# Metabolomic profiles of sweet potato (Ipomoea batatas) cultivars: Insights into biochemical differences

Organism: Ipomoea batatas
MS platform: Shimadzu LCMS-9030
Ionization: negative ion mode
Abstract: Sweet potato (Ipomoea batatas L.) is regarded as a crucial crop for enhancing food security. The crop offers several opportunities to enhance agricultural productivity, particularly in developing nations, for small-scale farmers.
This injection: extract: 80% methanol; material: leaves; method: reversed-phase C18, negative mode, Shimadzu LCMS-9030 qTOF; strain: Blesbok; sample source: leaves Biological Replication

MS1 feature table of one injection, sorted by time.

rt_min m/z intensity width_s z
8.35 424.408 1.7e3 12 -
8.35 424.530 1.5e3 11 -
8.35 564.178 1.2e3 13 -
8.35 848.516 2.7e3 8 -
8.35 423.582 2.4e3 8 -
8.35 424.725 1.6e3 12 2
8.35 421.782 9.0e2 2 -
8.36 424.195 1.8e3 9 2
8.36 423.808 1.6e3 6 3
8.36 423.898 1.6e3 2 -
8.36 424.607 1.6e3 8 -
8.36 424.677 1.5e3 10 -
8.36 424.814 1.4e3 6 -
8.36 256.237 1.1e3 12 -
8.36 483.209 9.6e2 10 -
8.36 447.359 9.2e2 2 -
8.36 424.581 1.6e3 11 3
8.36 423.917 1.6e3 5 -
8.36 563.171 1.4e3 11 -
8.36 256.181 1.4e3 3 -
8.37 849.519 1.2e3 7 -
8.37 423.553 2.0e3 8 -
8.37 425.039 9.4e2 10 -
8.37 424.554 1.7e3 11 -
8.37 424.752 1.6e3 9 3
8.37 424.780 1.4e3 10 -
8.37 423.117 1.3e3 1 -
8.37 447.375 1.2e3 2 -
8.37 421.664 9.0e2 3 -
8.38 423.626 1.9e3 1 -
8.38 627.215 1.4e3 20 -
8.38 521.229 2.9e3 11 -
8.38 424.945 1.1e3 5 -
8.39 424.651 1.5e3 11 -
8.39 425.141 1.0e3 9 -
8.39 424.973 1.0e3 12 -
8.39 559.228 3.3e3 21 -
8.39 473.268 2.6e3 8 -
8.39 543.212 1.7e3 11 -
8.39 521.169 1.2e3 3 -
8.39 423.641 1.9e3 1 -
8.40 424.627 2.2e3 9 -
8.40 421.367 1.8e3 2 -
8.40 423.611 1.6e3 1 -
8.40 423.868 1.4e3 12 -
8.40 756.511 1.2e3 13 -
8.40 425.516 1.2e3 6 -
8.40 481.211 2.5e3 15 -
8.41 423.998 2.0e3 2 -
8.41 423.196 1.1e3 2 -
8.42 423.945 9.2e2 1 -
8.42 424.430 1.5e3 4 -
8.42 493.246 1.1e3 17 -
8.42 423.627 2.2e3 1 -
8.42 421.385 9.4e2 1 -
8.44 423.917 1.7e3 2 -
8.44 509.289 1.3e3 8 -
8.44 423.778 1.9e3 2 -
8.44 424.168 1.2e3 4 -
8.45 423.853 1.3e3 3 -
8.45 788.582 1.3e3 9 -
8.46 423.587 1.9e3 1 -
8.46 423.744 1.4e3 4 -
8.47 740.570 3.6e3 17 -
8.47 423.450 1.0e3 5 1
8.47 423.792 1.5e3 3 -
8.47 461.268 1.3e3 9 -
8.47 836.568 9.2e2 15 -
8.48 423.697 1.6e3 2 -
8.48 835.523 1.3e3 7 1
8.49 741.573 1.7e3 11 1
8.49 423.536 1.4e3 4 -
8.49 583.317 1.4e3 7 -
8.49 423.820 1.1e3 4 -
8.49 409.312 1.5e3 5 -
8.49 423.514 1.4e3 1 -
8.50 327.291 1.8e3 6 -
8.50 341.270 9.4e2 5 -
8.50 321.211 1.2e3 7 -
8.50 423.580 1.3e3 2 -
8.50 423.799 1.1e3 2 -
8.51 423.865 1.5e3 3 -
8.52 423.690 1.2e3 4 -
8.52 423.498 1.2e3 3 -
8.52 423.959 1.0e3 4 -
8.53 423.754 1.7e3 1 -
8.53 424.405 1.2e3 1 -
8.53 423.830 1.5e3 1 -
8.53 423.917 1.0e3 1 -
8.54 435.252 2.1e3 7 -
8.54 424.351 1.3e3 6 -
8.54 423.772 9.9e2 1 -
8.54 424.812 9.8e2 3 -
8.55 423.725 1.8e3 2 3
8.55 423.892 1.4e3 2 -
8.56 424.407 1.1e3 1 -
8.56 423.823 1.0e3 2 -
8.57 423.478 2.2e3 8 -
8.57 470.198 1.3e3 10 -
8.57 423.900 1.4e3 2 -
8.57 412.193 1.9e3 11 -
8.58 402.164 1.6e3 4 -
8.58 431.196 1.7e3 8 -
8.58 651.458 1.6e3 5 -
8.59 650.459 2.1e3 4 -
8.59 450.386 1.0e3 3 -
8.59 423.579 9.1e2 3 2
8.60 413.196 9.4e2 11 -
8.60 874.527 2.3e3 18 -
8.62 603.202 1.1e3 8 -
8.62 653.231 9.6e2 14 -
8.62 896.514 9.1e2 8 -
8.63 449.967 1.2e3 1 -
8.63 450.758 1.2e3 5 -
8.63 549.194 3.0e3 10 -
8.63 423.376 2.7e3 15 -
8.63 450.399 2.1e3 2 -
8.63 895.511 1.9e3 8 -
8.64 449.500 1.7e3 2 -
8.64 519.262 9.0e2 9 -
8.64 550.197 1.3e3 9 -
8.64 547.245 1.0e3 10 -
8.64 457.333 9.7e2 4 -
8.65 921.526 1.2e3 7 -
8.65 281.183 3.1e3 4 -
8.65 281.249 1.7e3 10 1
8.65 449.472 9.9e2 1 -
8.65 585.244 2.2e3 12 1
8.66 518.260 3.2e3 11 -
8.66 450.386 1.8e3 3 -
8.66 452.276 1.3e3 10 -
8.67 569.227 9.0e2 10 -
8.67 449.506 1.1e3 1 -
8.68 507.226 1.4e3 10 -
8.68 450.417 1.1e3 2 -
8.68 449.497 1.1e3 3 -
8.68 255.176 1.1e3 3 -
8.70 509.290 1.0e3 9 -
8.72 960.399 1.2e3 11 -
8.72 255.171 1.1e3 1 -
8.73 449.396 3.0e3 12 -
8.73 968.392 1.5e3 9 -
8.73 423.362 1.1e3 4 -
8.73 962.397 2.5e3 10 -
8.73 964.395 2.9e3 11 -
8.74 816.504 1.7e3 29 -
8.74 966.393 2.4e3 10 -
8.75 450.399 9.6e2 1 -
8.78 998.375 1.2e3 8 -
8.78 395.227 1.1e3 4 -
8.78 515.354 1.7e3 4 1
8.78 144.923 1.1e3 20 -
8.80 100.933 2.4e3 72 -
8.81 480.310 2.4e3 11 -
8.84 450.401 1.1e3 2 -
8.84 815.501 3.0e3 26 -
8.85 411.291 9.5e2 4 -
8.85 817.507 9.2e2 21 -
8.87 449.381 1.1e3 2 -
8.88 115.920 3.3e3 141 -
8.89 821.544 1.2e3 10 1
8.89 341.307 9.2e2 4 -
8.98 449.392 1.7e3 2 -
8.98 673.266 9.6e2 5 -
9.02 709.338 1.8e3 8 -
9.02 437.268 1.4e3 14 -
9.02 531.243 1.0e3 6 -
9.05 515.279 3.7e3 12 -
9.07 543.272 1.0e3 9 -
9.07 736.494 9.9e2 16 -
9.07 516.283 1.0e3 14 -
9.10 709.482 1.6e3 76 -
9.16 707.468 1.9e3 52 -
9.18 387.291 1.7e3 6 1
9.19 517.294 1.3e3 8 -
9.21 457.333 3.1e3 6 1
9.26 536.389 1.8e3 101 -
9.29 708.471 1.0e3 30 -
9.33 610.398 1.1e3 6 -
9.35 609.394 2.3e3 9 -
9.35 130.944 1.6e3 81 -
9.38 387.291 1.9e3 6 -
9.42 961.612 9.8e2 8 1
9.44 356.326 1.8e3 6 -
9.50 757.532 1.7e3 6 -
9.52 756.528 3.1e3 6 -
9.52 843.478 9.8e2 4 -
9.52 710.523 1.7e3 4 -
9.53 746.500 1.6e3 5 1
9.53 842.475 1.5e3 7 -
9.55 458.376 1.4e3 54 -
9.56 413.307 2.0e3 5 1
9.56 714.518 1.3e3 52 -
9.56 598.398 1.0e3 7 -
9.57 711.499 1.0e3 28 -
9.57 599.393 1.1e3 5 -
9.57 597.394 2.1e3 8 -
9.58 979.567 1.7e3 6 -
9.71 713.514 2.7e3 62 -
9.86 633.438 1.1e3 4 -
9.90 537.387 9.0e2 10 -
9.91 832.509 2.1e3 18 -
9.92 311.169 1.0e3 24 -
9.95 684.471 2.5e3 70 -
9.95 834.524 9.0e2 7 -
9.97 833.622 1.7e3 18 -
9.98 832.618 3.1e3 17 -
9.98 439.323 1.2e3 7 -
9.98 786.612 2.2e3 13 1
10.02 822.589 2.6e3 17 1
10.02 661.278 1.9e3 88 -
10.02 918.564 2.6e3 14 1
10.03 612.413 3.0e3 9 -
10.03 614.411 1.3e3 8 -
10.03 549.402 1.6e3 87 -
10.03 824.589 1.4e3 13 -
10.04 613.409 3.5e3 8 -
10.06 623.445 1.7e3 8 -
10.06 478.303 1.7e3 10 -
10.11 982.799 1.5e3 1 -
10.12 982.757 1.5e3 1 -
10.12 675.360 1.1e3 15 -
10.13 981.775 3.6e3 1 1
10.13 703.357 1.9e3 6 -
10.14 982.802 2.8e3 2 -
10.14 981.797 2.7e3 9 -
10.15 985.594 1.2e3 8 -
10.16 998.572 1.6e3 5 -
10.16 937.583 2.3e3 7 -
10.18 999.576 1.0e3 5 -
10.18 983.786 1.0e3 2 -
10.19 721.367 9.4e2 6 -
10.21 465.342 1.1e3 14 -
10.23 982.763 2.1e3 5 -
10.23 621.307 9.9e2 9 -
10.24 982.782 1.2e3 3 -
10.25 946.595 2.8e3 15 -
10.25 850.620 3.4e3 17 1
10.26 446.378 1.5e3 7 -
10.29 815.647 1.6e3 20 1
10.29 852.620 1.8e3 17 -
10.29 947.598 1.8e3 17 -
10.31 832.496 1.3e3 2 -
10.31 814.643 2.9e3 18 -
10.31 758.693 1.5e3 2 -
10.31 981.753 1.2e3 1 -
10.32 831.501 2.9e3 32 -
10.33 861.652 2.3e3 22 1
10.34 808.536 2.5e3 12 1
10.34 830.475 1.8e3 13 -
10.34 842.496 1.3e3 13 -
10.34 813.467 1.3e3 14 1
10.35 827.536 2.0e3 14 -
10.35 752.519 1.4e3 10 -
10.36 775.535 2.7e3 13 1
10.36 816.503 1.0e3 14 -
10.38 758.727 1.7e3 7 -
10.39 759.693 1.6e3 1 -
10.41 758.712 2.6e3 2 -
10.41 712.690 9.2e2 2 -
10.43 802.566 9.5e2 9 -
10.43 810.515 2.2e3 20 1
10.43 748.696 9.8e2 2 -
10.44 714.543 3.1e3 14 -
10.45 812.464 1.8e3 15 -
10.47 758.690 1.5e3 5 -
10.48 832.496 1.2e3 2 -
10.50 957.582 9.2e2 5 1
10.51 818.513 9.6e2 7 -
10.53 714.519 1.2e3 2 -
10.54 817.512 1.9e3 7 -
10.55 433.346 2.4e3 24 -
10.57 834.524 1.5e3 44 -
10.60 809.501 1.7e3 6 -
10.61 833.520 2.7e3 64 -
10.61 820.532 2.6e3 8 -
10.63 821.534 9.7e2 8 -
10.63 713.530 3.3e3 1 -
10.63 714.522 1.4e3 5 -
10.68 713.514 2.3e3 24 -
10.75 714.517 1.1e3 17 -
10.79 987.629 9.5e2 13 -
10.80 686.486 1.5e3 44 -
10.84 441.338 1.4e3 7 1
10.86 112.985 1.1e3 6 -
10.91 784.560 1.7e3 9 -
10.92 383.354 2.0e3 7 -
10.93 834.524 1.2e3 13 -
10.94 785.563 9.2e2 8 -
10.96 311.202 1.7e3 115 -
10.98 714.518 9.1e2 10 -
10.98 661.483 1.8e3 25 -
11.01 819.528 2.6e3 8 1
11.01 711.498 1.7e3 32 -
11.03 710.487 9.3e2 16 -
11.05 760.560 1.9e3 10 -
11.05 937.592 9.8e2 9 -
11.06 973.569 1.5e3 7 -
11.07 761.563 1.0e3 7 -
11.07 742.550 1.6e3 7 1
11.07 750.531 1.0e3 8 -
11.08 714.555 9.0e2 8 -
11.09 709.483 1.7e3 17 -
11.12 441.338 1.3e3 7 -
11.29 134.894 1.6e3 8 -
11.36 174.956 2.1e3 18 -
11.46 170.833 1.4e3 12 -
11.48 168.836 1.0e3 10 -
11.48 172.831 1.2e3 4 -
11.56 162.839 1.5e3 8 -
11.57 160.842 1.3e3 10 -
11.62 320.886 1.6e3 19 -
11.67 221.947 1.4e3 12 -
11.69 404.847 9.7e2 16 -
11.69 326.830 2.7e3 20 -
11.70 470.827 1.4e3 14 -
11.70 472.834 1.2e3 22 -
11.70 406.861 1.0e3 13 -
11.72 338.873 1.7e3 1 -
11.72 478.790 9.5e2 6 -
11.74 298.835 2.4e3 20 -
11.74 310.863 1.3e3 27 -
11.74 316.802 1.2e3 13 -
11.74 424.819 1.1e3 10 -
11.74 352.854 9.9e2 12 -
11.75 180.899 2.5e3 25 -
11.75 340.836 2.4e3 23 -
11.75 492.772 1.4e3 15 -
11.75 408.791 1.1e3 10 -
11.75 312.852 1.4e3 16 -
11.75 132.867 1.2e3 15 -
11.75 456.756 1.2e3 15 -
11.76 338.868 2.0e3 12 -
11.76 196.887 1.9e3 26 -
11.76 328.830 1.3e3 18 -
11.76 335.863 1.2e3 14 -
11.76 410.804 2.2e3 18 -
11.77 484.804 1.3e3 15 -
11.77 252.829 1.2e3 13 -
11.77 554.720 2.2e3 14 -
11.77 322.880 2.2e3 17 -
11.77 498.785 1.3e3 14 -
11.78 300.832 1.2e3 19 -
11.79 396.789 1.6e3 16 -
11.80 337.862 1.0e3 13 -
11.80 334.864 9.5e2 10 -
11.80 476.776 1.3e3 15 -
11.80 306.868 1.0e3 15 -
11.81 424.784 2.8e3 16 -
11.81 414.755 1.3e3 12 -
11.81 134.865 1.3e3 21 -
11.82 258.916 1.5e3 37 -
11.82 376.851 1.1e3 24 -
11.83 307.857 2.3e3 33 -
11.83 136.909 1.3e3 25 -
11.83 453.788 1.1e3 12 -
11.83 552.724 9.6e2 7 -
11.83 170.871 1.1e3 12 -
11.84 502.762 9.2e2 16 -
11.85 264.875 1.4e3 26 -
11.85 395.783 9.8e2 13 -
11.85 342.820 1.9e3 21 -
11.85 386.842 2.7e3 24 -
11.85 262.858 2.4e3 18 -
11.87 240.911 9.1e2 20 -
11.88 408.791 1.0e3 2 -
11.89 102.948 1.3e3 22 -
12.05 196.889 1.3e3 8 -
12.40 235.926 1.0e3 27 -
